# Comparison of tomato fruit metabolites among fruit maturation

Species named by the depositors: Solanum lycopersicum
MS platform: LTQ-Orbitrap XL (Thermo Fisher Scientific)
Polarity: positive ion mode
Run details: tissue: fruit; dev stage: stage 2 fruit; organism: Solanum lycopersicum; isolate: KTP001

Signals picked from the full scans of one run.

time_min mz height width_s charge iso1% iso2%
14.99 165.091 5.1e4 19 - - -
14.99 214.180 4.4e4 17 - - -
14.99 518.259 3.2e4 25 - - -
15.03 199.272 6.7e4 17 - - -
15.03 465.281 6.1e4 19 - - -
15.06 399.140 3.3e4 13 - - -
15.09 327.060 4.4e4 10 - - -
15.09 484.200 3.6e4 10 - - -
15.09 578.028 3.5e4 19 - - -
15.09 578.006 3.2e4 17 - - -
15.12 578.080 5.8e4 13 - - -
15.12 199.267 4.0e4 10 - - -
15.12 304.248 3.2e4 11 - - -
15.19 207.138 1.4e5 11 - - -
15.22 212.165 6.6e4 13 - - -
15.22 199.274 5.6e4 13 - - -
15.22 578.265 5.1e4 17 - - -
15.22 578.169 3.5e4 18 - - -
15.28 630.277 4.6e4 11 - - -
15.31 320.186 4.6e4 13 - - -
15.31 414.233 3.3e4 12 - - -
15.34 195.138 3.7e4 24 - - -
15.37 250.191 6.0e4 12 - - -
15.39 378.176 6.2e4 16 - - -
15.39 241.143 6.1e4 18 - - -
15.39 286.111 6.0e4 10 - - -
15.39 364.197 5.2e4 14 - - -
15.39 329.160 4.8e4 12 - - -
15.39 223.133 4.4e4 14 - - -
15.39 190.051 3.5e4 59 - - -
15.39 273.133 3.2e4 16 - - -
15.39 190.061 3.2e4 276 - - -
15.42 167.107 6.1e4 16 - - -
15.42 327.076 5.6e4 20 - - -
15.42 403.196 4.3e4 9 - - -
15.42 121.101 4.1e4 33 - - -
15.42 178.036 3.8e4 35 - - -
15.42 578.148 3.1e4 14 - - -
15.45 578.285 3.4e4 20 - - -
15.45 578.311 3.4e4 11 - - -
15.48 282.079 5.5e4 9 - - -
15.48 578.019 3.7e4 22 - - -
15.48 354.176 3.2e4 11 - - -
15.48 361.149 3.2e4 16 - - -
15.51 273.076 6.4e4 11 - - -
15.51 394.095 5.6e4 11 - - -
15.55 149.060 8.4e4 15 - - -
15.55 199.269 6.8e4 33 - - -
15.55 433.170 3.9e4 11 - - -
15.55 578.154 3.7e4 32 - - -
15.58 311.112 1.1e5 13 1 21 -
15.58 327.079 6.4e4 11 - - -
15.58 578.127 4.5e4 28 - - -
15.58 246.170 4.2e4 37 - - -
15.58 578.217 4.1e4 15 - - -
15.58 328.139 3.9e4 18 - - -
15.58 578.045 3.3e4 31 - - -
15.61 245.138 7.3e4 15 - - -
15.64 380.191 1.0e5 11 1 26 -
15.64 578.397 4.1e4 23 - - -
15.64 351.715 3.5e4 9 - - -
15.67 183.102 1.1e5 19 - - -
15.67 201.112 1.0e5 15 - - -
15.67 314.139 8.0e4 11 - - -
15.67 327.069 5.6e4 19 - - -
15.67 533.259 4.8e4 15 - - -
15.67 520.333 3.7e4 13 - - -
15.67 578.096 3.6e4 11 - - -
15.70 327.065 6.2e4 11 - - -
15.70 476.191 4.4e4 9 - - -
15.70 578.114 3.8e4 11 - - -
15.70 110.060 3.7e4 33 - - -
15.70 642.277 3.4e4 9 - - -
15.73 199.270 6.8e4 17 - - -
15.73 118.086 3.4e4 76 - - -
15.77 578.063 3.6e4 9 - - -
15.77 578.175 3.6e4 13 - - -
15.77 235.176 3.2e4 24 - - -
15.80 327.075 5.5e4 17 - - -
15.80 235.186 3.5e4 28 - - -
15.83 312.123 5.6e4 9 - - -
15.83 492.187 3.4e4 13 - - -
15.86 577.994 4.1e4 29 - - -
15.95 1101.696 3.8e4 60 - - -
15.98 327.083 5.5e4 14 - - -
15.98 577.943 3.6e4 40 - - -
15.98 577.931 3.6e4 20 - - -
15.98 414.233 3.3e4 9 - - -
15.98 392.264 3.3e4 14 - - -
16.01 638.265 4.7e4 11 - - -
16.01 577.980 3.8e4 24 - - -
16.07 468.205 3.9e4 10 - - -
16.07 406.243 3.2e4 38 - - -
16.10 250.191 1.5e5 14 1 15 -
16.10 327.075 4.3e4 10 - - -
16.10 269.199 4.1e4 12 - - -
16.10 577.918 3.7e4 29 - - -
16.10 190.055 3.6e4 59 - - -
16.10 190.050 3.3e4 107 - - -
16.13 265.143 1.8e5 12 1 17 -
16.13 430.171 4.3e4 10 - - -
16.13 577.732 3.9e4 9 - - -
16.13 190.072 3.2e4 53 - - -
16.16 400.244 1.2e5 12 1 23 16
16.16 578.130 4.4e4 12 - - -
16.16 413.144 3.7e4 12 - - -
16.16 444.223 3.5e4 12 - - -
16.18 689.335 8.2e4 10 1 28 -
16.18 577.884 3.4e4 10 - - -
16.18 190.058 3.4e4 72 - - -
16.18 578.010 3.4e4 17 - - -
16.18 190.066 3.3e4 100 - - -
16.21 506.223 3.4e4 12 - - -
16.27 199.272 7.6e4 41 - - -
16.27 327.065 7.3e4 24 - - -
16.30 303.090 2.2e5 13 1 15 -
16.30 577.825 6.0e4 9 - - -
16.30 597.181 4.5e4 11 - - -
16.33 199.273 6.1e4 5 - - -
16.33 148.639 4.0e4 13 - - -
16.36 327.074 4.9e4 11 - - -
16.43 578.016 3.2e4 15 - - -
16.46 199.270 6.4e4 7 - - -
16.46 577.875 3.2e4 11 3 73 -
16.49 627.383 8.3e4 12 1 39 -
16.52 533.259 1.2e5 20 1 30 -
16.52 327.079 5.7e4 17 - - -
16.52 209.154 3.9e4 14 - - -
16.55 371.206 6.4e4 23 1 19 -
16.57 327.050 6.5e4 13 - - -
16.60 199.271 6.2e4 13 - - -
16.60 190.039 3.6e4 65 - - -
16.63 303.050 2.3e5 12 1 16 -
16.63 327.062 6.1e4 7 - - -
16.65 465.103 7.8e4 10 - - -
16.65 577.823 4.5e4 14 - - -
16.65 597.145 4.5e4 8 - - -
16.65 349.190 3.4e4 11 - - -
16.68 199.274 7.4e4 32 - - -
16.68 327.056 5.7e4 21 - - -
16.68 535.275 4.0e4 12 - - -
16.68 577.861 3.3e4 15 - - -
16.71 348.274 1.2e5 10 1 20 -
16.71 577.756 3.3e4 7 - - -
16.77 304.248 1.4e5 21 1 19 -
16.77 578.064 4.1e4 13 - - -
16.80 327.066 5.3e4 9 - - -
16.80 167.013 4.7e4 295 - - -
16.80 577.992 3.8e4 19 - - -
16.83 323.076 3.3e4 11 - - -
16.89 235.176 4.6e4 21 - - -
16.89 577.873 3.4e4 24 - - -
16.92 538.228 2.2e5 9 1 22 -
16.92 436.342 5.6e4 46 - - -
16.95 503.191 9.2e4 13 1 40 -
16.95 341.138 3.6e4 11 - - -
16.98 323.128 3.2e4 14 - - -
17.01 315.134 1.4e5 9 1 13 -
17.01 284.128 9.7e4 11 - - -
17.01 446.181 9.2e4 13 1 30 -
17.01 327.088 6.0e4 16 - - -
17.04 577.638 3.4e4 13 - - -
17.07 577.811 3.5e4 24 - - -
17.10 436.218 7.9e4 11 - - -
17.10 462.176 4.8e4 9 - - -
17.13 199.275 6.9e4 20 - - -
17.13 628.298 3.3e4 11 - - -
17.16 388.160 1.4e5 11 1 20 -
17.16 580.160 9.8e4 15 1 23 -
17.19 503.249 4.1e4 9 - - -
17.23 199.276 9.1e4 22 - - -
17.23 327.093 8.2e4 6 - - -
17.23 578.095 5.2e4 9 - - -
17.23 578.133 3.7e4 24 - - -
17.23 578.148 3.4e4 9 - - -
17.26 578.053 3.2e4 22 - - -
17.29 772.448 4.7e4 9 - - -
17.29 327.090 4.4e4 11 - - -
17.35 473.202 6.7e4 13 1 23 -
17.35 207.138 4.0e4 17 - - -
17.35 490.228 3.8e4 9 - - -
17.35 577.909 3.7e4 24 - - -
17.38 693.350 3.3e4 11 - - -
17.41 577.697 3.2e4 13 3 95 -
17.44 282.079 6.2e4 13 - - -
17.44 578.083 4.0e4 24 - - -
17.44 286.111 3.4e4 9 - - -
17.48 207.159 1.7e5 27 1 12 -
17.48 252.217 7.4e4 19 1 14 -
17.48 235.185 5.6e4 55 - - -
17.51 476.191 1.2e5 11 1 30 -
17.51 599.197 9.2e4 9 1 40 -
17.51 568.239 4.4e4 9 - - -
17.53 348.274 4.9e4 19 - - -
17.56 325.057 1.0e5 12 - - -
17.56 272.186 8.9e4 25 - - -
17.56 327.075 5.5e4 23 - - -
17.56 633.142 4.8e4 14 - - -
17.56 338.196 3.4e4 12 - - -
17.56 190.058 3.4e4 252 - - -
17.56 635.119 3.3e4 10 - - -
17.56 190.068 3.2e4 90 - - -
17.56 577.766 3.2e4 7 - - -
17.59 436.218 1.1e5 12 1 22 -
17.59 449.108 1.0e5 12 1 16 -
17.62 434.238 1.0e5 21 1 22 -
17.62 371.206 5.9e4 16 1 22 -
17.62 209.154 5.8e4 16 - - -
17.62 611.177 5.4e4 12 - - -
17.68 199.279 6.7e4 27 - - -
17.68 327.081 5.3e4 44 - - -
17.71 312.123 1.0e5 11 1 18 -
17.71 171.102 5.6e4 285 - - -
17.71 267.159 4.3e4 21 - - -
17.71 578.022 4.2e4 33 - - -
17.74 135.117 3.7e4 24 - - -
17.74 578.015 3.5e4 13 - - -
17.80 327.072 5.2e4 15 - - -
17.86 127.039 1.8e5 67 - - -
17.86 578.083 4.1e4 42 - - -
17.96 476.191 2.0e5 11 1 25 -
17.96 314.139 1.4e5 9 1 18 -
17.96 800.346 4.5e4 10 - - -
17.96 578.287 3.4e4 34 - - -
17.96 578.146 3.4e4 36 - - -
17.99 327.075 5.2e4 15 - - -
17.99 595.166 4.3e4 10 - - -
17.99 238.191 3.7e4 13 - - -
18.02 727.208 1.9e5 10 1 33 -
18.02 219.102 5.0e4 11 - - -
18.02 578.052 3.2e4 21 - - -
18.12 327.085 3.4e4 17 - - -
18.15 320.186 4.6e4 13 - - -
18.15 807.356 4.4e4 9 - - -
18.18 578.203 4.6e4 11 - - -
18.21 327.075 5.6e4 7 - - -
18.24 199.279 6.9e4 40 - - -
18.24 506.202 3.6e4 17 - - -
18.28 269.138 3.3e4 21 - - -
18.31 151.097 3.6e4 30 - - -
18.34 410.145 1.1e5 13 1 18 -
18.34 199.276 6.2e4 9 - - -
18.34 235.175 4.3e4 27 - - -
18.34 578.072 3.8e4 57 - - -
18.37 145.050 1.8e5 105 - - -
18.40 538.228 4.1e4 13 - - -
18.40 110.020 3.3e4 21 - - -
18.43 371.206 1.7e5 13 1 27 -
18.43 209.154 1.2e5 13 - - -
18.43 305.105 7.8e4 11 - - -
18.43 327.070 4.3e4 28 - - -
18.43 191.143 4.3e4 11 - - -
18.50 578.115 3.7e4 25 - - -
18.53 199.281 6.6e4 15 - - -
18.53 327.058 5.6e4 9 - - -
18.56 586.249 3.8e4 8 - - -
18.56 130.008 3.8e4 126 - - -
18.59 698.302 1.0e5 11 1 33 -
18.59 577.981 3.9e4 19 - - -
18.62 536.249 3.8e4 11 - - -
18.66 440.192 4.9e4 9 - - -
18.66 344.149 3.7e4 9 - - -
18.69 499.123 4.8e4 11 - - -
18.69 578.166 3.2e4 27 - - -
18.72 199.282 6.0e4 9 - - -
18.72 327.062 5.6e4 19 - - -
18.72 517.134 5.0e4 11 - - -
18.78 235.175 3.9e4 13 - - -
18.78 517.275 3.2e4 9 - - -
18.81 238.191 2.5e5 13 1 13 -
18.81 320.186 5.8e4 11 - - -
18.91 235.184 4.8e4 40 - - -
18.91 306.191 4.7e4 98 - - -
18.91 303.090 3.2e4 11 - - -
18.94 327.051 5.3e4 15 - - -
18.97 235.175 4.1e4 21 - - -
19.00 295.102 2.2e5 9 1 10 -
19.00 325.113 9.8e4 11 - - -
19.00 610.395 5.4e4 9 1 41 -
19.00 432.698 5.2e4 11 2 44 -
19.00 318.227 4.4e4 63 - - -
19.00 578.211 4.1e4 25 - - -
19.03 644.320 1.5e5 9 2 66 -
19.03 652.406 9.7e4 11 1 42 -
19.03 457.155 8.0e4 11 - - -
19.03 578.151 5.0e4 8 - - -
19.03 578.135 4.0e4 21 - - -
19.10 578.226 3.5e4 13 - - -
19.10 578.123 3.4e4 9 - - -
19.13 841.351 8.1e4 11 1 49 -
19.13 199.278 6.4e4 13 - - -
19.13 436.342 4.9e4 195 - - -
19.19 199.279 6.6e4 32 - - -
19.19 743.325 3.5e4 8 - - -
19.25 790.459 5.3e4 11 1 58 -
19.35 503.191 9.8e4 11 1 36 -
19.35 538.228 9.4e4 11 - - -
19.35 199.277 6.4e4 13 - - -
19.35 578.340 3.7e4 28 - - -
19.38 595.166 1.3e5 11 1 29 -
19.38 475.217 3.5e4 10 - - -
19.38 325.143 3.2e4 11 - - -
19.41 492.244 7.0e4 11 1 17 -
19.48 517.134 7.5e4 13 1 31 -
19.51 119.107 4.4e4 10 - - -
19.51 578.156 3.6e4 21 - - -
19.54 235.185 4.5e4 32 - - -
19.54 235.176 4.2e4 34 - - -
19.54 578.171 3.3e4 21 - - -
19.57 199.281 6.9e4 25 - - -
19.57 578.557 3.8e4 15 - - -
19.67 327.065 5.3e4 15 - - -
19.70 282.218 1.2e5 15 - - -
19.70 404.191 6.5e4 13 - - -
19.70 387.165 5.3e4 9 - - -
19.70 207.102 4.9e4 9 - - -
19.73 225.112 8.1e4 17 1 18 -
19.76 199.282 7.6e4 11 - - -
19.82 665.282 7.6e4 13 1 39 -
19.85 594.400 3.3e4 9 - - -
19.95 578.220 4.0e4 36 - - -
19.98 327.047 6.6e4 11 - - -
19.98 578.063 3.9e4 23 - - -
19.98 578.231 3.8e4 34 - - -
19.98 578.259 3.3e4 23 - - -
19.98 578.089 3.1e4 7 - - -
20.01 199.283 7.7e4 23 - - -
20.04 679.297 2.4e5 9 1 30 -
20.04 695.292 1.2e5 11 1 35 -
20.04 677.282 8.4e4 11 1 54 -
20.04 327.054 5.3e4 38 - - -
20.04 578.241 3.3e4 39 - - -
20.07 325.113 5.6e4 10 - - -
20.10 814.459 1.4e5 10 1 42 -
20.10 610.395 1.1e5 11 1 35 -
20.10 295.102 9.9e4 10 - - -
20.10 340.152 4.0e4 8 - - -
20.10 644.320 3.9e4 11 2 80 -
20.10 457.155 3.7e4 10 - - -
20.10 652.405 3.5e4 9 - - -
20.13 235.184 5.5e4 30 - - -
20.17 578.089 3.8e4 28 - - -
20.17 578.114 3.7e4 15 3 66 -
20.20 578.099 3.3e4 19 - - -
20.20 235.187 3.2e4 19 - - -
20.23 327.059 4.3e4 13 - - -
20.23 110.060 4.1e4 21 - - -
20.26 235.176 4.8e4 19 - - -
20.26 209.117 4.2e4 15 - - -
20.26 406.207 4.0e4 11 - - -
20.29 199.288 4.3e4 11 - - -
20.32 439.196 3.3e4 11 - - -
20.36 327.051 5.4e4 11 - - -
20.36 578.354 3.4e4 19 - - -
20.39 457.207 1.7e5 13 1 30 -
20.39 290.142 4.3e4 11 - - -
20.39 144.066 3.2e4 38 - - -
20.45 199.283 6.6e4 23 - - -
20.48 374.196 5.8e4 11 - - -
20.51 536.249 3.6e4 11 - - -
20.54 577.980 3.6e4 21 - - -
20.54 406.316 3.4e4 8 - - -
20.57 376.106 4.7e4 13 - - -
20.57 550.228 3.4e4 8 - - -
20.67 592.384 5.2e4 11 - - -
20.67 235.175 5.0e4 10 - - -
20.67 327.070 4.2e4 13 - - -
20.70 538.218 1.6e5 12 1 27 -
20.70 199.286 6.8e4 21 - - -
20.70 677.282 4.4e4 13 - - -
20.70 578.388 3.7e4 15 - - -
20.70 325.092 3.2e4 11 - - -
20.73 327.054 5.7e4 21 - - -
20.73 578.434 3.4e4 17 - - -
20.76 163.039 5.9e4 13 - - -
20.76 695.292 3.6e4 13 - - -
20.76 702.261 3.5e4 8 - - -
20.80 314.139 3.4e4 13 - - -
20.83 295.102 2.0e5 13 1 14 -
20.83 650.390 7.9e4 9 1 35 -
20.83 457.155 6.9e4 15 - - -
20.86 643.312 1.7e5 9 2 58 -
20.86 327.066 6.3e4 23 - - -
20.86 578.296 3.2e4 19 - - -
20.89 536.249 4.4e4 11 - - -
20.95 814.459 1.1e5 15 1 50 -
20.95 209.154 6.2e4 17 - - -
20.95 578.264 3.3e4 32 - - -
20.99 578.076 6.0e4 15 - - -
21.02 199.288 6.9e4 24 - - -
21.02 327.049 6.8e4 6 - - -
21.02 352.233 3.9e4 22 - - -
21.05 578.131 3.9e4 21 - - -
21.05 550.228 3.5e4 17 - - -
21.05 659.325 3.4e4 13 2 75 -
21.08 592.384 7.7e4 11 1 29 -
21.11 388.175 8.0e4 11 - - -
21.14 578.347 3.6e4 6 - - -
21.20 199.289 6.7e4 25 - - -
21.20 577.962 5.5e4 18 - - -
